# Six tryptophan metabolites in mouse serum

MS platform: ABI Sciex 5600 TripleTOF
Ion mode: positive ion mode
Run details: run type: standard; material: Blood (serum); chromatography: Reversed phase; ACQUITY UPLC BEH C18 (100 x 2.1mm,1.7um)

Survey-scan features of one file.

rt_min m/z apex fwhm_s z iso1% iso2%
18.99 818.5935 1.7e3 104 1 57 46
18.99 627.5313 1.2e3 18 1 37 -
18.99 753.5596 1.1e3 21 - - -
18.99 797.5830 1.0e3 34 2 52 -
18.99 796.5765 9.5e2 13 - - -
18.99 934.5192 9.1e2 23 - - -
19.04 822.6321 1.6e3 13 - - -
19.04 770.5843 1.5e3 21 - - -
19.04 603.5350 1.2e3 26 - - -
19.04 769.5551 1.2e3 78 - - -
19.04 806.5701 1.1e3 28 - - -
19.04 643.5231 9.2e2 18 - - -
19.04 833.0823 9.1e2 23 - - -
19.08 424.7762 2.2e3 93 - - -
19.08 821.6170 1.3e3 16 - - -
19.08 841.5690 9.1e2 34 - - -
19.12 425.7825 1.6e3 34 1 15 -
19.56 241.8838 2.0e3 26 - - -
19.56 370.8362 8.8e2 18 1 24 -
19.73 494.8099 1.1e3 23 - - -
